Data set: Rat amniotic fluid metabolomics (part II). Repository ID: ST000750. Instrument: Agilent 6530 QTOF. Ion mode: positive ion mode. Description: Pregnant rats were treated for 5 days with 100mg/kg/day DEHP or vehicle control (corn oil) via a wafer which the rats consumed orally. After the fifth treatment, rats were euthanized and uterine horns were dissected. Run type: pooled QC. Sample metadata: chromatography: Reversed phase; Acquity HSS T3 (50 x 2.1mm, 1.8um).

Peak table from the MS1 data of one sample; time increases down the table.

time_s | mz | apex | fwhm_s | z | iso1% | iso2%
1346 | 431.273 | 5.4e3 | 2 | - | - | -
1346 | 321.239 | 5.3e3 | 6 | - | - | -
1346 | 175.112 | 5.0e3 | 3 | - | - | -
1346 | 529.817 | 4.6e3 | 2 | - | - | -
1346 | 471.307 | 4.5e3 | 5 | - | - | -
1346 | 268.646 | 3.9e3 | 5 | - | - | -
1347 | 495.370 | 2.4e4 | 3 | - | - | -
1347 | 373.754 | 2.2e4 | 2 | - | - | -
1347 | 499.312 | 1.9e4 | 3 | 2 | 60 | -
1347 | 326.165 | 1.8e4 | 3 | - | - | -
1347 | 154.599 | 1.4e4 | 3 | - | - | -
1347 | 746.498 | 9.4e3 | 2 | - | - | -
1347 | 564.302 | 7.5e3 | 3 | - | - | -
1347 | 517.362 | 7.1e3 | 5 | - | - | -
1347 | 469.316 | 6.9e3 | 3 | - | - | -
1347 | 328.160 | 6.6e3 | 3 | - | - | -
1347 | 365.193 | 5.9e3 | 4 | - | - | -
1347 | 355.183 | 5.8e3 | 3 | - | - | -
1347 | 319.228 | 4.6e3 | 3 | - | - | -
1347 | 507.824 | 4.5e3 | 2 | - | - | -
1347 | 289.152 | 4.5e3 | 3 | - | - | -
1347 | 759.983 | 4.4e3 | 3 | 2 | 105 | -
1347 | 392.728 | 4.0e3 | 2 | - | - | -
1347 | 487.342 | 1.8e4 | 3 | 1 | 33 | -
1347 | 561.408 | 1.7e4 | 7 | 1 | 37 | -
1347 | 353.230 | 1.4e4 | 4 | - | - | -
1347 | 473.331 | 9.4e3 | 7 | 1 | 34 | -
1347 | 566.332 | 7.3e3 | 4 | - | - | -
1347 | 333.242 | 4.8e3 | 4 | - | - | -
1347 | 500.323 | 4.5e3 | 7 | - | - | -
1347 | 545.825 | 4.4e3 | 2 | - | - | -
1347 | 374.746 | 4.2e3 | 2 | - | - | -
1347 | 521.823 | 3.9e3 | 10 | - | - | -
1348 | 305.662 | 2.1e4 | 3 | 2 | 37 | -
1348 | 238.626 | 2.1e4 | 3 | - | - | -
1348 | 401.267 | 2.0e4 | 4 | 1 | 27 | -
1348 | 460.284 | 1.8e4 | 2 | - | - | -
1348 | 514.332 | 1.4e4 | 3 | - | - | -
1348 | 465.354 | 1.3e4 | 4 | 1 | 33 | -
1348 | 457.792 | 9.4e3 | 4 | - | - | -
1348 | 514.827 | 8.3e3 | 5 | - | - | -
1348 | 436.786 | 7.9e3 | 3 | - | - | -
1348 | 388.758 | 6.8e3 | 4 | - | - | -
1348 | 437.305 | 6.3e3 | 4 | - | - | -
1348 | 684.574 | 5.7e3 | 4 | 1 | 54 | -
1348 | 776.508 | 4.0e3 | 4 | 1 | 76 | -
1348 | 355.282 | 2.6e4 | 4 | 1 | 23 | -
1348 | 451.792 | 1.5e4 | 3 | 2 | 57 | -
1348 | 530.331 | 1.2e4 | 4 | - | - | -
1348 | 284.640 | 6.2e3 | 4 | - | - | -
1348 | 283.642 | 6.0e3 | 3 | - | - | -
1348 | 701.456 | 5.3e3 | 4 | 1 | 61 | -
1348 | 728.446 | 4.7e3 | 5 | 1 | 59 | -
1348 | 444.781 | 3.9e3 | 3 | - | - | -
1349 | 529.333 | 2.2e4 | 4 | 2 | 45 | -
1349 | 534.352 | 1.7e4 | 4 | - | - | -
1349 | 459.313 | 8.3e3 | 5 | - | - | -
1349 | 304.154 | 6.7e3 | 3 | - | - | -
1349 | 383.258 | 5.0e3 | 5 | - | - | -
1349 | 512.463 | 2.1e4 | 2 | - | - | -
1349 | 256.263 | 2.0e4 | 3 | - | - | -
1349 | 515.359 | 1.8e4 | 5 | 1 | 38 | -
1349 | 425.768 | 1.4e4 | 2 | - | - | -
1349 | 171.094 | 7.4e3 | 3 | - | - | -
1349 | 278.245 | 6.9e3 | 3 | - | - | -
1349 | 413.269 | 6.6e3 | 6 | - | - | -
1349 | 398.761 | 6.4e3 | 3 | - | - | -
1349 | 431.770 | 5.9e3 | 3 | 2 | 70 | -
1349 | 671.449 | 5.8e3 | 3 | - | - | -
1349 | 467.363 | 5.6e3 | 6 | - | - | -
1349 | 431.260 | 5.6e3 | 3 | - | - | -
1349 | 826.523 | 5.2e3 | 3 | - | - | -
1349 | 470.798 | 4.1e3 | 5 | - | - | -
1350 | 341.179 | 3.1e4 | 3 | - | - | -
1350 | 415.282 | 2.8e4 | 6 | 1 | 28 | -
1350 | 419.766 | 1.0e4 | 4 | 2 | 56 | -
1350 | 515.833 | 8.9e3 | 2 | 1 | 34 | -
1350 | 953.483 | 7.1e3 | 3 | - | - | -
1350 | 437.793 | 5.2e3 | 3 | - | - | -
1350 | 521.832 | 4.1e3 | 4 | - | - | -
1350 | 283.263 | 4.1e3 | 7 | - | - | -
1350 | 337.148 | 2.0e4 | 4 | 1 | 27 | -
1350 | 411.769 | 1.6e4 | 3 | 2 | 56 | -
1350 | 501.834 | 1.2e4 | 3 | 1 | 29 | -
1350 | 798.528 | 1.1e4 | 3 | 1 | 54 | 24
1350 | 333.154 | 6.5e3 | 4 | - | - | -
1350 | 636.423 | 5.9e3 | 4 | - | - | -
1350 | 406.759 | 5.9e3 | 4 | - | - | -
1350 | 301.201 | 5.5e3 | 5 | - | - | -
1350 | 721.259 | 5.4e3 | 4 | - | - | -
1350 | 179.606 | 4.4e3 | 4 | - | - | -
1350 | 654.341 | 4.3e3 | 2 | - | - | -
1350 | 349.270 | 4.0e3 | 2 | - | - | -
1350 | 456.801 | 4.0e3 | 3 | - | - | -
1351 | 351.252 | 3.1e4 | 5 | 1 | 24 | -
1351 | 509.380 | 3.0e4 | 3 | - | - | -
1351 | 440.314 | 1.8e4 | 3 | - | - | -
1351 | 613.378 | 1.1e4 | 3 | - | - | -
1351 | 432.775 | 8.1e3 | 3 | - | - | -
1351 | 269.645 | 8.1e3 | 3 | 2 | 33 | -
